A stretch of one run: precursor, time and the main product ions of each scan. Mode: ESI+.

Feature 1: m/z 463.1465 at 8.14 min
# STRONG (over 25%)
340.823,341.919,359.073,359.918
# MEDIUM (5 to 25%)
72.982,91.068,149.007,149.917,167.140,167.938,225.963,325.797,361.822,430.086

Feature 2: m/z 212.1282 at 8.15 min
# STRONG (over 25%)
154.024,194.044
# MEDIUM (5 to 25%)
148.096,166.030,180.033
# WEAK (up to 5%)
84.991,134.994,192.128

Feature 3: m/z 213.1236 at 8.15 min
# STRONG (over 25%)
102.919,116.012,134.984,148.978,154.863,195.168
# MEDIUM (5 to 25%)
80.960,99.034,107.012,117.008,120.902,154.018,167.125,176.905

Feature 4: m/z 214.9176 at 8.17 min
# STRONG (over 25%)
69.967,71.975,116.041,156.016
# MEDIUM (5 to 25%)
54.996,73.925,83.033,83.925,97.103,109.068,132.945,150.967,158.871,198.045

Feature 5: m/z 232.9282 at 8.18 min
# STRONG (over 25%)
85.997,158.838,176.909
# MEDIUM (5 to 25%)
71.945,88.059,98.997,102.864,117.047,120.959,126.951,176.106,187.021,204.808,215.027

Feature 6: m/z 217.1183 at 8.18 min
# STRONG (over 25%)
69.925,73.953,115.981
# WEAK (up to 5%)
114.017

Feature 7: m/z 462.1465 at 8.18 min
# STRONG (over 25%)
340.911,358.876
# MEDIUM (5 to 25%)
90.873,148.992,166.957,224.948,324.933
# WEAK (up to 5%)
222.949,342.843

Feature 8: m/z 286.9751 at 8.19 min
# STRONG (over 25%)
167.126,182.136,186.878,189.917,210.990,213.007,214.936,225.055,236.801,240.896
# MEDIUM (5 to 25%)
144.976,183.140,222.882,258.920

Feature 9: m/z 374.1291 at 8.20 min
# STRONG (over 25%)
84.869,140.967
# MEDIUM (5 to 25%)
126.896,131.051,144.895,158.963,208.895,246.779,281.084,284.137,285.013,286.948,301.847,309.918

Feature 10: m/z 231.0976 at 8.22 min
# STRONG (over 25%)
88.017,115.956,195.953
# MEDIUM (5 to 25%)
124.950,138.893,157.942,170.902,185.049,187.074,213.064
# WEAK (up to 5%)
110.011,114.147,143.109,188.943

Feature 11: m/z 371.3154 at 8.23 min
# STRONG (over 25%)
91.033,100.982,110.975,128.940,147.107,284.871
# MEDIUM (5 to 25%)
72.938,160.968,216.854,240.738,248.782,286.090,294.837,299.028

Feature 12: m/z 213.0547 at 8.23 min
# STRONG (over 25%)
84.899,102.971,116.090,194.982
# MEDIUM (5 to 25%)
68.944,80.973,91.018,93.038,94.974,106.960,120.938,134.988,149.060,152.965

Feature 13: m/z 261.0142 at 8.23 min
# STRONG (over 25%)
99.002,117.021,127.937,149.926,159.010,188.996,243.159
# MEDIUM (5 to 25%)
129.002,149.003,156.148,172.986,188.167,203.000,215.105

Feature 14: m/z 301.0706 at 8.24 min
# STRONG (over 25%)
210.991,228.834
# MEDIUM (5 to 25%)
172.178,189.927,214.976,224.968,229.746,230.777,254.988
# WEAK (up to 5%)
190.967,206.761,208.930,232.913,246.952

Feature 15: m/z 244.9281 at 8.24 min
# STRONG (over 25%)
115.995,157.858,187.047,213.084,230.958
# MEDIUM (5 to 25%)
84.938,139.015,141.004,167.021,169.029,171.050,185.001,198.967,204.938

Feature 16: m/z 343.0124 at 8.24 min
# STRONG (over 25%)
104.991,163.056,231.078,234.871,240.749,245.787,272.756,296.984,314.982,332.880
# MEDIUM (5 to 25%)
204.932,214.273,246.974,325.056

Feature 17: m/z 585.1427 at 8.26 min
# STRONG (over 25%)
99.060,108.969,260.907
# MEDIUM (5 to 25%)
80.982,127.023,144.983,162.986,401.328
# WEAK (up to 5%)
261.757,315.831,366.441,472.148

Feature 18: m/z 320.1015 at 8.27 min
# STRONG (over 25%)
274.000
# MEDIUM (5 to 25%)
100.039,170.947,189.073,200.107,215.073,218.029,232.949,291.762
# WEAK (up to 5%)
212.079,213.988

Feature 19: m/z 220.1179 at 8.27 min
# STRONG (over 25%)
58.906,59.984,66.939,70.938,114.986,132.005,140.026,141.983,144.110,148.171,158.084,159.984,174.055,188.088

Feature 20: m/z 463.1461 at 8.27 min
# STRONG (over 25%)
341.957,358.790,359.799
# MEDIUM (5 to 25%)
72.994,91.054,148.938,149.940,167.914,224.927,288.834,325.998,341.075,360.680,430.109

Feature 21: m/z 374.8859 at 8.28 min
# STRONG (over 25%)
296.973,314.989
# MEDIUM (5 to 25%)
187.042,199.843,200.808,212.846,222.912,231.147,288.975,306.816,314.367,332.879
# WEAK (up to 5%)
247.008,316.901

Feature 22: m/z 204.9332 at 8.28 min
# STRONG (over 25%)
84.014,84.910,140.942,142.015,145.010,148.989,158.911,172.985,177.016,187.118
# MEDIUM (5 to 25%)
76.096,100.952,114.891,188.093

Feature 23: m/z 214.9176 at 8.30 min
# STRONG (over 25%)
70.046,72.021,115.953
# MEDIUM (5 to 25%)
74.014,95.025,137.129,151.048,155.159,158.907,176.965,187.027,197.096,198.215
# WEAK (up to 5%)
152.058

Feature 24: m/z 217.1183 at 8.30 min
# STRONG (over 25%)
69.898,115.979
# WEAK (up to 5%)
155.003

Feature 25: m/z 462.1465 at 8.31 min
# STRONG (over 25%)
341.026,358.902
# MEDIUM (5 to 25%)
72.979,90.960,148.959,167.035,224.991,324.942,342.970
# WEAK (up to 5%)
222.979,343.977,429.022

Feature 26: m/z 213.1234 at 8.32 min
# STRONG (over 25%)
84.902,116.033
# MEDIUM (5 to 25%)
69.080,83.060,92.931,94.988,103.058,106.895,111.048,116.974,120.918,134.992,148.980,194.897

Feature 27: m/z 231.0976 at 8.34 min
# STRONG (over 25%)
69.929,87.969,115.929,124.986,171.030,195.894
# MEDIUM (5 to 25%)
84.932,149.906,184.972,195.031
# WEAK (up to 5%)
152.955,186.996,188.997

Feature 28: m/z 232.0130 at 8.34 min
# STRONG (over 25%)
141.910,159.915
# MEDIUM (5 to 25%)
71.937,84.926,115.967,117.009,124.002,128.011,129.029,130.025,147.835,159.162,173.107,173.991

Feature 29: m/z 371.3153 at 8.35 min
# STRONG (over 25%)
91.039,100.986,110.926,128.979,146.989,284.982
# MEDIUM (5 to 25%)
71.105,209.944,237.754,242.727,247.117,281.090,299.077,299.961

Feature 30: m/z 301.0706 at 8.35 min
# STRONG (over 25%)
210.981,228.909
# MEDIUM (5 to 25%)
189.982,215.101,225.004,228.157,247.015
# WEAK (up to 5%)
158.973,172.071,187.001,230.065,242.822,269.071,283.181

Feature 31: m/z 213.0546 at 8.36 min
# STRONG (over 25%)
69.880,84.910
# MEDIUM (5 to 25%)
102.950,116.019,120.880
# WEAK (up to 5%)
69.058,92.987,97.043,130.938,134.955,136.991,181.041,195.145

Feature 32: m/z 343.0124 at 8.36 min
# STRONG (over 25%)
114.010
# MEDIUM (5 to 25%)
68.062,104.995,158.880,163.128,172.021,173.062,176.993,192.948,230.934,238.735,254.983,297.086,314.937

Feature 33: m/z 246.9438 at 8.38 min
# STRONG (over 25%)
158.809,201.059
# MEDIUM (5 to 25%)
99.998,176.844,186.869,204.937,232.954
# WEAK (up to 5%)
170.067,176.213,194.889

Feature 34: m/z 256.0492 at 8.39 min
# STRONG (over 25%)
187.880,197.980
# MEDIUM (5 to 25%)
169.970,187.192,205.893,215.905
# WEAK (up to 5%)
84.988,123.927,151.927,221.137

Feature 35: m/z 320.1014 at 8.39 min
# STRONG (over 25%)
200.049,213.958,215.038,273.971
# MEDIUM (5 to 25%)
99.975,211.074,212.045,230.052,231.882,232.898,242.019,257.901,259.898,292.083

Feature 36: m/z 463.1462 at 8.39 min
# STRONG (over 25%)
341.980,358.751,359.883
# MEDIUM (5 to 25%)
72.883,91.077,148.938,149.958,167.064,168.110,326.012,340.902,343.904
# WEAK (up to 5%)
225.071,363.428

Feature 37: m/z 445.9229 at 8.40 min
# STRONG (over 25%)
343.892
# MEDIUM (5 to 25%)
99.024,150.012,209.097,279.944,289.021,290.077,320.129,327.932,342.105,349.106,356.257,360.181,387.840

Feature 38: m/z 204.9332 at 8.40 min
# STRONG (over 25%)
58.029,75.941,83.956,84.930,114.070,115.059,141.024,142.062,158.853,169.048,170.121,176.956
# MEDIUM (5 to 25%)
144.947,187.095

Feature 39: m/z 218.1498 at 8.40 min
# STRONG (over 25%)
69.929,73.935,97.983,114.018,116.000,116.949,201.093
# MEDIUM (5 to 25%)
59.983,70.996,94.888,123.113,141.944,159.875,172.028

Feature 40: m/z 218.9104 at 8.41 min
# STRONG (over 25%)
73.983,176.909,186.816,203.062
# MEDIUM (5 to 25%)
56.920,71.905,115.048,118.871,121.071,142.929,146.926,176.077,190.780,202.082

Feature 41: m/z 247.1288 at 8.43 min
# STRONG (over 25%)
201.060
# MEDIUM (5 to 25%)
84.887,100.028,158.867,176.870,186.889,204.895
# WEAK (up to 5%)
232.763

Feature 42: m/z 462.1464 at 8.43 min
# STRONG (over 25%)
341.000,358.885
# MEDIUM (5 to 25%)
72.994,90.866,148.908,166.883,223.087,225.062,324.973
# WEAK (up to 5%)
342.938,429.119

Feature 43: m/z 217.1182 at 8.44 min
# STRONG (over 25%)
69.911,73.920,116.027
# WEAK (up to 5%)
113.938,154.941

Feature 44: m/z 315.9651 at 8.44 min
# STRONG (over 25%)
213.914,225.908,258.043,281.049,298.751
# MEDIUM (5 to 25%)
190.086,198.987,215.994,230.247,239.991,243.767,253.006,283.714,302.093

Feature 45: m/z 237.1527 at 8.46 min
# STRONG (over 25%)
158.836,176.833,204.780
# MEDIUM (5 to 25%)
56.931,84.876,134.978,148.977,162.893,175.104,178.942,180.830,186.901,190.918,194.918

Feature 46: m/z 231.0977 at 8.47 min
# STRONG (over 25%)
87.974,116.046,124.962,195.963
# MEDIUM (5 to 25%)
171.075,188.933,231.101
# WEAK (up to 5%)
55.960,109.990,158.027,168.002,184.894,198.960,214.079

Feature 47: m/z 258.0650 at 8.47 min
# STRONG (over 25%)
69.884,134.958,163.003,185.902,187.181,187.921,203.969,223.042,230.095
# MEDIUM (5 to 25%)
132.030,149.892,167.977,181.996,212.011

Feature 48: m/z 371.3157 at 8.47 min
# STRONG (over 25%)
90.992,100.911,110.961,129.079,146.960,284.958,299.822
# MEDIUM (5 to 25%)
70.934,73.026,281.956,292.726,298.992,303.265,355.093

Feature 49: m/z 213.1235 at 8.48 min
# STRONG (over 25%)
69.901
# MEDIUM (5 to 25%)
103.002,116.027
# WEAK (up to 5%)
107.042,108.960,120.859,134.961,149.054,180.864,194.990

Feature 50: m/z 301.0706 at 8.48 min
# STRONG (over 25%)
210.997,229.067
# MEDIUM (5 to 25%)
171.883,189.896,215.024,224.858,227.142,241.065,254.838
# WEAK (up to 5%)
200.026,208.035,208.962,246.932,287.015

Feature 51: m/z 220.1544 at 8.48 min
# STRONG (over 25%)
59.890,97.019,114.936,144.094,158.036,174.053,188.154
# MEDIUM (5 to 25%)
66.960,70.883,99.074,155.840,178.057,184.069,202.088

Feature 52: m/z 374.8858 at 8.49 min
# STRONG (over 25%)
128.001,296.924,315.041
# MEDIUM (5 to 25%)
84.917,126.967,141.865,145.177,145.914,204.887,272.935,285.040,289.049,312.834,342.928

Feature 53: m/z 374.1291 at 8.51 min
# STRONG (over 25%)
84.906,127.050,140.882,144.959
# MEDIUM (5 to 25%)
97.007,98.980,109.117,112.891,158.926,314.035
# WEAK (up to 5%)
114.952,254.030,311.909

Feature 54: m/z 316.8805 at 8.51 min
# STRONG (over 25%)
186.779,187.813,204.969,212.978,226.843,228.937,257.054,270.909,289.286,300.018
# MEDIUM (5 to 25%)
158.837,216.965,223.035,239.106

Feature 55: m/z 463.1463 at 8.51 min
# STRONG (over 25%)
341.950,358.852,359.836
# MEDIUM (5 to 25%)
72.936,91.053,148.925,149.956,166.973,225.942,325.920,341.098,342.958,360.818,430.086

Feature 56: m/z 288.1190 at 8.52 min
# STRONG (over 25%)
127.049,187.886,197.948,227.861,231.022
# MEDIUM (5 to 25%)
102.958,154.883,169.923,205.853,210.993,212.986,215.973,241.925,259.960

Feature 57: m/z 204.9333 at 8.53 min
# STRONG (over 25%)
75.909,83.982,84.895,114.978,118.014,120.999,142.097,146.018,148.922,158.916,169.086,176.925,187.105,188.159

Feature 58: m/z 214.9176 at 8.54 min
# STRONG (over 25%)
69.933,71.952,116.030
# MEDIUM (5 to 25%)
73.981,109.006,121.020,158.900,197.013,198.070
# WEAK (up to 5%)
80.991,83.033,104.959,132.977,161.127

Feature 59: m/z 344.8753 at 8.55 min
# STRONG (over 25%)
143.012,186.894,232.772,328.048
# MEDIUM (5 to 25%)
131.140,159.994,207.931,212.804,213.890,236.940,258.811,263.796,298.879,315.907

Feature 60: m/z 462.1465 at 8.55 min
# STRONG (over 25%)
340.960,358.879
# MEDIUM (5 to 25%)
72.984,91.016,148.966,166.832,224.892,324.948
# WEAK (up to 5%)
222.986,429.060

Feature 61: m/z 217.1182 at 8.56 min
# STRONG (over 25%)
69.928,115.941
# WEAK (up to 5%)
110.965,114.070,155.092

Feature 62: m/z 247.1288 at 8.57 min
# STRONG (over 25%)
84.931,86.105,158.927,201.041,204.846
# MEDIUM (5 to 25%)
59.950,102.910,120.904,128.066,173.122,186.839,194.843,214.817,232.936

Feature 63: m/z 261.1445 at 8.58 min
# STRONG (over 25%)
127.885
# MEDIUM (5 to 25%)
59.920,83.960,143.009,170.073

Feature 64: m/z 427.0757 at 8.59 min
# STRONG (over 25%)
218.929,236.894
# MEDIUM (5 to 25%)
214.901,232.784,254.798,264.997,274.889,279.006,288.755,291.042,315.043,321.001,333.033,380.989

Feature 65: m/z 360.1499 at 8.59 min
# STRONG (over 25%)
80.968,84.946,90.930,96.934,108.936,126.958,144.901,162.934
# MEDIUM (5 to 25%)
72.894,98.913,104.953,144.096,180.970

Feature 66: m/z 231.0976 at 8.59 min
# STRONG (over 25%)
69.965,87.931,115.854,125.033,170.972,195.995
# MEDIUM (5 to 25%)
84.933,150.046
# WEAK (up to 5%)
83.014,134.982,196.906

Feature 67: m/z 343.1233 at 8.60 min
# STRONG (over 25%)
80.990,90.970,108.862,162.939,296.999
# MEDIUM (5 to 25%)
96.996,174.923,211.012,213.054,217.819,224.085,232.840,282.928,314.872

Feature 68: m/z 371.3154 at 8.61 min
# STRONG (over 25%)
72.920,91.099,101.058,111.051,129.046,147.061,238.062,281.038,284.917
# MEDIUM (5 to 25%)
56.901,262.836,268.130,268.781,298.966

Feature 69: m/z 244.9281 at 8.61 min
# STRONG (over 25%)
83.998,116.097,130.095
# MEDIUM (5 to 25%)
84.873,88.115,125.010,134.097,139.076,166.990,181.047,189.096,198.976,216.988,226.932

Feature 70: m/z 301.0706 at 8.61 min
# STRONG (over 25%)
211.036,228.997
# MEDIUM (5 to 25%)
171.990,189.897,215.015,224.964,240.892,255.109,286.974
# WEAK (up to 5%)
232.833,236.840,260.803

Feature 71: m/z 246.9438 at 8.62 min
# STRONG (over 25%)
85.992,158.892,176.793,204.756
# MEDIUM (5 to 25%)
68.909,102.895,120.905,172.999,186.834,194.784,201.037,214.992,232.835
# WEAK (up to 5%)
191.073

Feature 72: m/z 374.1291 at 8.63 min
# STRONG (over 25%)
84.922,126.928,140.908,144.907
# MEDIUM (5 to 25%)
68.917,97.015,99.034,158.982
# WEAK (up to 5%)
54.944,72.906,101.045,109.071,114.957,314.113

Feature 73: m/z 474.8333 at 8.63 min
# STRONG (over 25%)
214.866,236.248,238.137,274.865,290.696,318.259,324.809,330.085,332.064,334.821,344.794,358.797,395.210,399.094

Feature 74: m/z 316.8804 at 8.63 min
# STRONG (over 25%)
189.944,196.921,204.861,208.993,213.093,214.136,241.103,242.872,256.724,258.726,271.022,288.763,300.102
# MEDIUM (5 to 25%)
214.912

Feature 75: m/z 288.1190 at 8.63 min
# STRONG (over 25%)
69.933,127.034,231.062
# MEDIUM (5 to 25%)
56.932,94.864,102.978,154.027,155.008,188.093,205.792,214.156,241.988,256.117,270.132

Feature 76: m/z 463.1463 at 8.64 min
# STRONG (over 25%)
342.051,358.807,359.968
# MEDIUM (5 to 25%)
72.895,90.977,148.990,149.987,166.939,226.020,313.086,326.096,341.045,343.946,372.830

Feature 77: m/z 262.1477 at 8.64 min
# STRONG (over 25%)
128.008,128.948,244.076
# MEDIUM (5 to 25%)
59.954,84.048,84.957,101.042,144.030,170.969,244.776
# WEAK (up to 5%)
57.949,143.089,157.013

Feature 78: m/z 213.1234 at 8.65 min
# STRONG (over 25%)
69.889
# MEDIUM (5 to 25%)
66.970,80.957,93.097,107.069,116.041,120.961,135.121,195.079
# WEAK (up to 5%)
82.980,108.946,180.896,196.178

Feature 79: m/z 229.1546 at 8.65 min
# STRONG (over 25%)
69.882
# MEDIUM (5 to 25%)
59.902,114.141,137.148,141.877
# WEAK (up to 5%)
109.052,133.048,150.996,169.093,184.976,211.044

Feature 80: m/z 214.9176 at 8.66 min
# STRONG (over 25%)
69.925,71.952,116.081
# MEDIUM (5 to 25%)
84.919,154.900,158.855,198.032
# WEAK (up to 5%)
70.958,94.999,120.876,123.009,167.969,176.918,197.056

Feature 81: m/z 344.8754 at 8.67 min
# STRONG (over 25%)
143.057
# MEDIUM (5 to 25%)
84.046,128.025,167.961,187.098,205.053,210.751,214.928,227.048,232.937,241.288,271.255,272.829,288.924

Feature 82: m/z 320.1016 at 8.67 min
# STRONG (over 25%)
214.965,274.092
# MEDIUM (5 to 25%)
100.050,170.911,188.879,199.963,218.046,232.834,291.834

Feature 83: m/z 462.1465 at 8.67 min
# STRONG (over 25%)
340.982,358.926
# MEDIUM (5 to 25%)
72.940,148.922,166.955,225.006,324.892,429.042
# WEAK (up to 5%)
342.973

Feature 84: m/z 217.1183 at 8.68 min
# STRONG (over 25%)
69.978,73.875,116.016
# MEDIUM (5 to 25%)
100.068,154.982
# WEAK (up to 5%)
113.870

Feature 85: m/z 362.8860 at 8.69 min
# STRONG (over 25%)
204.840,214.857,232.773,250.951
# MEDIUM (5 to 25%)
186.829,240.863,245.876,273.241,285.070,302.991,312.936
# WEAK (up to 5%)
80.908,243.298,244.864

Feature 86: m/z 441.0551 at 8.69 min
# STRONG (over 25%)
215.025,218.789,232.779,236.155,260.866,274.935,288.790,292.808
# MEDIUM (5 to 25%)
171.080,188.928,201.028,250.904,307.006,317.021

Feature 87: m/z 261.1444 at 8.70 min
# STRONG (over 25%)
127.963
# MEDIUM (5 to 25%)
84.031,142.994,170.018,243.080

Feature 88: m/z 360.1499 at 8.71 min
# STRONG (over 25%)
60.910,84.905,90.906,97.010,108.949,127.073,145.019,162.958
# MEDIUM (5 to 25%)
72.909,80.914,99.117,104.978,181.079,256.190

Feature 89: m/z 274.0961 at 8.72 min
# STRONG (over 25%)
69.920,99.977,128.925,130.940,147.022,149.032,170.896,186.816,188.023,200.010,203.026,214.954,216.016,218.052

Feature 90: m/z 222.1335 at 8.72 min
# STRONG (over 25%)
59.913,84.016,84.963,101.937,130.028,176.038
# MEDIUM (5 to 25%)
68.994,72.925,80.891,114.897,116.042,126.958,176.893,204.075

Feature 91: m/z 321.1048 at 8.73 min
# STRONG (over 25%)
216.070,275.036
# MEDIUM (5 to 25%)
101.051,185.914,189.882,199.957,201.022,215.052,218.994,232.903,233.943,274.120,288.874,292.819

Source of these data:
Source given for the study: grassland soil
MS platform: Orbitrap Fusion
Study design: Water extract of grassland soil from a prairie biological station was analysed by LC-MS as a tutorial dataset.
Preparation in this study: Soil extracted with water; analysed by LC-MS on an Orbitrap Fusion.
Setting: prairie grassland
Material: soil
Extract: water
Method: Orbitrap Fusion
Study: Konza Prairie soil LCMS analysis
